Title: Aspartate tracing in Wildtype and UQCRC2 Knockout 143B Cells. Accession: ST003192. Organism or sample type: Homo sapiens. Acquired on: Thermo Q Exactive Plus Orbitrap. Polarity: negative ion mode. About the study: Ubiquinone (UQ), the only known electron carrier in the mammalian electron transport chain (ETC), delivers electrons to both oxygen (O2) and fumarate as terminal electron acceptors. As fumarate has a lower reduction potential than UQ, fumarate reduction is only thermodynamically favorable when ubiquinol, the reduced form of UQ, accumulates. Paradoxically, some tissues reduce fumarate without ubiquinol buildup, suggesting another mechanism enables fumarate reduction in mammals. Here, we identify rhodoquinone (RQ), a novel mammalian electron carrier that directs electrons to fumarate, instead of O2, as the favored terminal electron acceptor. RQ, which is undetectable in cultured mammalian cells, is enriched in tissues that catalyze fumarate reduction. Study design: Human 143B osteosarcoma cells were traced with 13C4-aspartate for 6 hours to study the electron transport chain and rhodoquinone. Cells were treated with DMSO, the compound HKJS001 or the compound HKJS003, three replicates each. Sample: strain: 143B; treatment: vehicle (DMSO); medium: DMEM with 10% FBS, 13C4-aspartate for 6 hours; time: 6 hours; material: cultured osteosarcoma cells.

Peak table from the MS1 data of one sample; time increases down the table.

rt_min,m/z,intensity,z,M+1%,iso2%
7.96,667.089,3.0e4,-,-,-
7.96,419.176,2.6e4,-,-,-
7.96,665.092,2.6e4,-,-,-
7.96,378.097,2.4e4,-,-,-
7.98,607.134,1.4e5,1,25,69
7.98,248.918,1.1e5,-,-,-
7.98,176.008,1.0e5,-,-,-
7.98,164.835,8.7e4,-,-,-
7.98,328.168,7.5e4,-,-,-
7.98,232.093,6.4e4,-,-,-
7.98,137.890,5.9e4,-,-,-
7.98,149.044,5.2e4,-,-,-
7.98,364.118,4.9e4,1,23,-
7.98,118.044,4.5e4,-,-,-
7.98,215.055,4.4e4,-,-,-
7.98,760.263,4.2e4,-,-,-
7.98,297.052,4.1e4,-,-,-
7.98,160.060,3.6e4,-,-,-
7.98,347.102,3.3e4,-,-,-
7.98,623.107,3.0e4,-,-,-
7.98,469.076,2.4e4,-,-,-
7.98,245.077,2.4e4,-,-,-
7.98,229.083,2.3e4,-,-,-
7.98,428.214,1.0e5,-,-,-
7.98,354.072,6.5e4,1,10,-
7.98,471.073,2.4e4,-,-,-
8.00,176.055,1.3e5,-,-,-
8.00,257.098,8.6e4,1,24,-
8.00,239.077,8.0e4,-,-,-
8.00,295.055,7.7e4,-,-,-
8.00,350.030,6.8e4,-,-,-
8.00,864.237,5.3e4,-,-,-
8.00,170.045,5.2e4,-,-,-
8.00,259.104,5.2e4,-,-,-
8.00,248.070,3.6e4,-,-,-
8.00,226.108,2.9e4,-,-,-
8.00,188.092,2.8e4,-,-,-
8.00,317.111,2.5e4,-,-,-
8.00,665.120,2.4e4,-,-,-
8.01,302.101,1.0e5,1,10,-
8.01,332.998,6.4e4,-,-,-
8.02,288.120,1.6e5,-,-,-
8.02,118.045,9.5e4,-,-,-
8.02,417.179,7.0e4,-,-,-
8.02,175.071,5.2e4,-,-,-
8.02,213.072,5.0e4,-,-,-
8.02,97.028,3.6e4,-,-,-
8.02,188.067,3.2e4,-,-,-
8.02,179.859,2.9e4,-,-,-
8.03,625.104,2.6e4,-,-,-
8.05,209.946,1.5e5,-,-,-
8.05,277.050,1.4e5,-,-,-
8.05,245.094,1.2e5,1,13,-
8.05,158.045,7.9e4,-,-,-
8.05,125.000,5.8e4,-,-,-
8.05,338.019,4.3e4,-,-,-
8.05,178.005,3.6e4,-,-,-
8.05,167.010,3.1e4,-,-,-
8.05,305.103,2.9e4,-,-,-
8.05,241.071,2.9e4,-,-,-
8.05,726.179,2.6e4,-,-,-
8.05,403.194,5.3e4,-,-,-
8.05,289.123,2.5e4,-,-,-
8.07,806.278,1.8e5,1,29,45
8.07,152.995,1.6e5,-,-,-
8.07,180.858,8.4e4,-,-,-
8.07,211.943,8.0e4,-,-,-
8.07,139.006,7.9e4,-,-,-
8.07,187.060,4.8e4,-,-,-
8.07,247.060,3.6e4,-,-,-
8.07,168.102,2.8e4,-,-,-
8.08,298.114,1.0e5,-,-,-
8.08,243.077,4.4e4,-,-,-
8.08,228.064,2.7e4,-,-,-
8.08,244.098,2.6e4,-,-,-
8.10,107.035,1.9e5,-,-,-
8.10,211.083,1.5e5,-,-,-
8.10,194.048,9.8e4,-,-,-
8.10,375.153,8.7e4,-,-,-
8.10,119.047,6.3e4,-,-,-
8.10,137.034,5.0e4,-,-,-
8.10,428.109,4.2e4,-,-,-
8.10,176.858,4.1e4,-,-,-
8.10,124.893,3.8e4,-,-,-
8.10,268.076,2.9e4,-,-,-
8.10,331.071,2.9e4,-,-,-
8.12,306.100,7.9e4,-,-,-
8.12,118.063,3.6e4,-,-,-
8.12,294.075,6.7e4,-,-,-
8.12,680.244,3.7e4,-,-,-
8.14,244.083,1.5e5,-,-,-
8.14,120.054,1.1e5,-,-,-
8.14,118.045,1.0e5,-,-,-
8.14,249.916,9.4e4,-,-,-
8.14,215.040,7.6e4,-,-,-
8.14,174.860,5.4e4,-,-,-
8.14,118.008,4.8e4,-,-,-
8.14,164.070,3.9e4,-,-,-
8.14,156.865,3.1e4,-,-,-
8.14,292.085,2.9e4,-,-,-
8.14,234.802,2.5e4,-,-,-
8.14,300.038,2.5e4,-,-,-
8.17,217.035,1.2e5,-,-,-
8.17,348.078,1.2e5,-,-,-
8.17,217.037,9.3e4,-,-,-
8.17,215.042,8.3e4,-,-,-
8.17,178.858,5.8e4,-,-,-
8.17,336.021,5.2e4,-,-,-
8.17,162.076,4.3e4,-,-,-
8.17,352.027,4.0e4,-,-,-
8.17,112.922,3.5e4,-,-,-
8.17,217.082,3.2e4,-,-,-
8.17,251.913,2.4e4,-,-,-
8.17,405.162,2.3e4,-,-,-
8.17,319.091,3.0e4,-,-,-
8.19,213.970,8.1e4,-,-,-
8.19,118.055,5.7e4,-,-,-
8.19,96.921,3.7e4,-,-,-
8.19,108.900,3.7e4,-,-,-
8.19,110.071,3.3e4,-,-,-
8.19,458.225,2.8e4,-,-,-
8.19,170.828,2.6e4,-,-,-
8.20,248.054,1.8e5,1,12,-
8.22,168.831,1.5e5,-,-,-
8.22,245.043,1.5e5,-,-,-
8.22,919.205,9.9e4,-,-,-
8.22,130.888,8.8e4,-,-,-
8.22,321.003,4.3e4,-,-,-
8.22,197.054,3.8e4,-,-,-
8.22,257.924,2.8e4,-,-,-
8.22,166.038,2.7e4,-,-,-
8.22,425.146,7.2e4,1,13,-
8.22,318.010,2.7e4,-,-,-
8.24,167.833,1.7e5,-,-,-
8.24,172.957,1.4e5,-,-,-
8.24,283.029,1.0e5,-,-,-
8.24,128.891,9.6e4,-,-,-
8.24,154.946,9.0e4,-,-,-
8.24,198.953,8.0e4,-,-,-
8.24,159.844,6.7e4,-,-,-
8.24,312.908,6.4e4,1,17,36
8.24,209.933,6.0e4,-,-,-
8.24,177.859,5.7e4,-,-,-
8.24,161.841,5.2e4,-,-,-
8.24,174.946,4.5e4,-,-,-
8.24,318.041,4.1e4,-,-,-
8.24,132.885,3.6e4,-,-,-
8.24,282.033,3.3e4,-,-,-
8.24,268.901,2.9e4,-,-,-
8.24,356.016,2.8e4,-,-,-
8.24,232.924,1.8e5,-,-,-
8.24,479.117,5.1e4,-,-,-
8.24,288.909,4.4e4,-,-,-
8.24,375.188,2.8e4,-,-,-
8.24,276.932,2.7e4,-,-,-
8.26,187.071,1.2e5,-,-,-
8.26,286.912,9.0e4,-,-,-
8.26,247.040,6.3e4,-,-,-
8.26,258.920,6.0e4,-,-,-
8.26,110.925,4.4e4,-,-,-
8.26,420.109,3.6e4,-,-,-
8.26,294.178,3.4e4,-,-,-
8.26,299.024,3.4e4,-,-,-
8.26,322.066,3.0e4,-,-,-
8.26,330.919,2.9e4,1,26,-
8.26,233.924,2.9e4,-,-,-
8.26,182.855,2.5e4,-,-,-
8.27,282.065,1.3e5,1,7,-
8.27,418.112,1.0e5,-,-,-
8.29,136.862,1.2e5,-,-,-
8.29,260.980,1.2e5,-,-,-
8.29,258.982,1.1e5,-,-,-
8.29,238.984,1.0e5,-,-,-
8.29,170.832,9.7e4,-,-,-
8.29,179.055,6.7e4,-,-,-
8.29,361.007,6.3e4,1,18,-
8.29,168.835,6.2e4,-,-,-
8.29,119.034,6.1e4,-,-,-
8.29,226.001,5.9e4,-,-,-
8.29,793.171,5.1e4,-,-,-
8.29,275.929,4.3e4,-,-,-
8.29,274.931,3.9e4,-,-,-
8.29,242.978,3.4e4,-,-,-
8.29,329.124,3.1e4,-,-,-
8.29,274.086,3.0e4,-,-,-
8.29,360.010,2.7e4,-,-,-
8.29,229.071,2.4e4,-,-,-
8.29,319.006,9.5e4,-,-,-
8.29,240.981,8.3e4,-,-,-
8.29,273.932,7.4e4,-,-,-
8.29,391.024,3.2e4,-,-,-
8.29,407.035,2.3e4,-,-,-
8.31,154.868,1.8e5,-,-,-
8.31,191.019,1.7e5,-,-,-
8.31,145.050,1.3e5,-,-,-
8.31,164.835,1.1e5,-,-,-
8.31,318.076,9.1e4,-,-,-
8.31,110.974,7.4e4,-,-,-
8.31,172.829,5.9e4,-,-,-
8.31,347.059,5.5e4,1,21,-
8.31,873.190,5.3e4,-,-,-
8.31,831.153,3.7e4,-,-,-
8.31,156.865,3.7e4,-,-,-
8.31,272.935,3.2e4,-,-,-
8.31,354.053,2.8e4,-,-,-
8.31,221.927,2.6e4,-,-,-
8.31,159.129,2.6e4,-,-,-
8.31,261.055,2.5e4,-,-,-
8.32,598.014,3.1e4,-,-,-
8.32,246.956,2.6e4,-,-,-
8.32,379.130,2.5e4,-,-,-
8.32,409.032,2.4e4,-,-,-
8.32,404.014,2.3e4,-,-,-
8.32,435.173,2.3e4,-,-,-
8.32,424.033,2.3e4,-,-,-
8.34,181.028,1.7e5,-,-,-
8.34,135.893,1.7e5,-,-,-
8.34,720.061,1.4e5,1,29,-
8.34,83.024,1.0e5,-,-,-
8.34,132.899,8.4e4,-,-,-
8.34,173.044,8.1e4,-,-,-
8.34,163.061,7.3e4,-,-,-
8.34,136.050,6.8e4,-,-,-
8.34,185.980,4.5e4,-,-,-
8.34,245.958,4.4e4,-,-,-
8.34,393.022,4.3e4,1,23,-
8.34,82.953,4.3e4,-,-,-
8.34,236.958,3.8e4,-,-,-
8.34,220.929,3.6e4,-,-,-
8.34,293.010,3.5e4,-,-,-
8.34,316.114,3.4e4,-,-,-
8.34,231.098,1.9e5,-,-,-
8.34,245.077,1.1e5,1,10,-
8.36,383.027,1.6e5,-,-,-
8.36,384.024,9.5e4,-,-,-
8.36,201.801,7.9e4,-,-,-
8.36,246.020,7.8e4,-,-,-
8.36,219.070,6.6e4,-,-,-
8.36,319.027,6.0e4,-,-,-
8.36,153.867,5.6e4,-,-,-
8.36,219.931,5.3e4,-,-,-
8.36,93.044,5.1e4,-,-,-
8.36,333.059,5.1e4,-,-,-
8.36,183.034,4.7e4,-,-,-
8.36,309.109,4.2e4,-,-,-
8.36,155.864,4.2e4,-,-,-
8.36,167.057,3.9e4,-,-,-
8.36,83.049,3.8e4,-,-,-
8.36,73.568,3.3e4,-,-,-
8.36,170.081,3.0e4,-,-,-
8.36,247.954,2.6e4,-,-,-
8.36,295.007,2.3e4,-,-,-
8.36,482.150,2.8e4,-,-,-
8.36,336.093,2.7e4,-,-,-
8.38,181.037,1.4e5,-,-,-
8.38,385.023,1.3e5,1,33,32
8.38,542.058,1.1e5,-,-,-
8.38,145.072,9.6e4,-,-,-
8.38,808.171,8.3e4,1,44,-
8.38,202.082,8.2e4,-,-,-
8.38,517.128,7.9e4,1,30,55
8.38,218.994,5.8e4,-,-,-
8.38,194.905,5.2e4,-,-,-
8.38,830.154,4.8e4,-,-,-
8.38,237.955,4.5e4,-,-,-
8.38,197.096,4.2e4,-,-,-
8.38,147.028,3.8e4,-,-,-
8.38,265.020,3.7e4,-,-,-
8.38,136.039,3.6e4,-,-,-
8.38,551.078,3.5e4,-,-,-
8.38,159.126,2.9e4,-,-,-
8.39,528.204,2.6e4,-,-,-
8.41,145.003,1.6e5,-,-,-
8.41,145.079,1.4e5,-,-,-
8.41,145.051,1.3e5,-,-,-
8.41,145.044,9.5e4,-,-,-
8.41,107.024,6.7e4,-,-,-
8.41,333.111,5.2e4,-,-,-
8.41,139.075,4.0e4,-,-,-
8.41,127.112,3.3e4,-,-,-
8.41,662.603,3.2e4,-,-,-
8.41,225.149,3.0e4,-,-,-
8.41,242.151,2.7e4,-,-,-
8.41,259.141,2.4e4,-,-,-
8.41,414.108,2.3e4,-,-,-
8.41,239.128,2.3e4,-,-,-
8.41,402.164,3.2e4,-,-,-
8.41,553.074,2.5e4,-,-,-
8.43,291.131,1.7e5,-,-,-
8.43,367.105,1.3e5,1,16,-
8.43,168.014,7.7e4,-,-,-
8.43,141.979,6.8e4,-,-,-
8.43,371.071,6.2e4,-,-,-
8.43,110.999,4.0e4,-,-,-
8.43,135.970,3.2e4,-,-,-
8.43,241.011,3.2e4,-,-,-
8.43,661.171,2.7e4,-,-,-
8.43,348.048,2.7e4,-,-,-
8.43,382.047,2.4e4,-,-,-
8.43,315.099,2.3e4,-,-,-
8.44,356.149,1.7e5,1,14,5
8.45,84.044,1.5e5,-,-,-
8.45,607.227,8.9e4,1,24,-
8.45,100.932,8.6e4,-,-,-
8.45,627.220,8.5e4,1,42,19
8.45,787.116,8.0e4,-,-,-
8.45,257.077,8.0e4,-,-,-
8.45,347.050,7.5e4,-,-,-
8.45,181.965,7.0e4,-,-,-
8.45,110.023,6.9e4,-,-,-
8.45,97.039,6.0e4,-,-,-
8.45,481.164,5.8e4,1,21,-
8.45,507.150,4.7e4,1,22,-
8.45,385.146,4.6e4,-,-,-
8.45,422.120,4.5e4,-,-,-
8.45,276.063,4.1e4,-,-,-
8.45,366.108,3.6e4,-,-,-
8.45,326.128,3.6e4,-,-,-
8.45,411.077,3.0e4,-,-,-
8.45,301.123,2.5e4,-,-,-
8.45,432.128,2.5e4,-,-,-
8.45,258.081,2.4e4,-,-,-
8.46,329.087,1.1e5,1,25,-
8.46,458.125,5.9e4,1,15,-
8.46,330.024,2.9e4,-,-,-
8.46,361.973,2.4e4,-,-,-
8.48,124.001,1.7e5,-,-,-
8.48,472.065,1.0e5,-,-,-
8.48,275.088,8.0e4,1,11,-
8.48,128.047,7.3e4,-,-,-
8.48,488.181,7.2e4,1,18,-
8.48,100.039,6.4e4,-,-,-
8.48,313.100,5.6e4,1,29,-
8.48,606.166,5.4e4,1,32,23
8.48,99.055,5.1e4,-,-,-
8.48,356.051,5.1e4,-,-,-
8.48,99.007,4.5e4,-,-,-
8.48,115.919,4.0e4,-,-,-
8.48,97.148,3.7e4,-,-,-
8.48,434.135,3.7e4,-,-,-
8.48,381.110,3.6e4,-,-,-
8.48,321.130,3.6e4,-,-,-
8.48,141.054,3.4e4,-,-,-
8.48,328.022,3.2e4,-,-,-
8.48,150.000,3.2e4,-,-,-
8.48,99.019,3.0e4,-,-,-
8.48,378.088,3.0e4,-,-,-
8.48,336.098,2.8e4,-,-,-
8.48,362.970,2.4e4,-,-,-
8.48,436.112,1.9e5,1,14,-
8.48,303.102,2.6e4,-,-,-
8.48,349.046,2.4e4,-,-,-
8.48,640.116,2.4e4,1,39,51
8.48,568.155,2.4e4,-,-,-
8.50,108.011,8.1e4,-,-,-
8.50,125.898,6.0e4,-,-,-
8.50,127.055,5.3e4,-,-,-
8.50,81.952,5.1e4,-,-,-
8.50,185.041,4.4e4,-,-,-
8.50,383.100,3.4e4,-,-,-
8.50,229.035,2.5e4,-,-,-
8.51,335.095,1.9e5,-,-,-
8.51,308.032,5.9e4,-,-,-
8.51,460.109,4.5e4,1,22,-
8.51,474.060,4.3e4,-,-,-
8.51,439.054,3.4e4,-,-,-
8.51,401.065,2.4e4,-,-,-
8.53,417.060,1.8e5,1,21,20
8.53,82.028,1.4e5,-,-,-
8.53,451.011,8.7e4,1,29,40
8.53,379.082,6.3e4,-,-,-
8.53,157.129,6.2e4,-,-,-
8.53,116.034,5.9e4,-,-,-
8.53,140.070,5.6e4,-,-,-
8.53,585.110,5.2e4,1,23,19
8.53,201.112,5.1e4,-,-,-
8.53,249.055,3.9e4,-,-,-
8.53,473.063,3.1e4,-,-,-
8.53,586.173,2.7e4,-,-,-
8.53,359.168,3.8e4,-,-,-
8.55,116.927,1.3e5,-,-,-
8.55,286.978,1.1e5,-,-,-
8.55,125.003,1.1e5,-,-,-
8.55,157.115,8.2e4,-,-,-
8.55,270.076,6.8e4,-,-,-
8.55,431.951,6.5e4,-,-,-
8.55,187.071,6.1e4,-,-,-
8.55,137.034,5.8e4,-,-,-
8.55,158.089,5.7e4,-,-,-
8.55,105.018,5.4e4,-,-,-
8.55,543.000,5.4e4,1,24,32
8.55,113.034,5.3e4,-,-,-
8.55,127.039,5.0e4,-,-,-
8.55,81.044,4.6e4,-,-,-
8.55,108.044,4.3e4,-,-,-
8.55,90.932,3.3e4,-,-,-
8.55,195.138,2.7e4,-,-,-
8.55,364.092,2.6e4,-,-,-
8.55,226.108,2.4e4,-,-,-
8.55,255.250,2.4e4,-,-,-
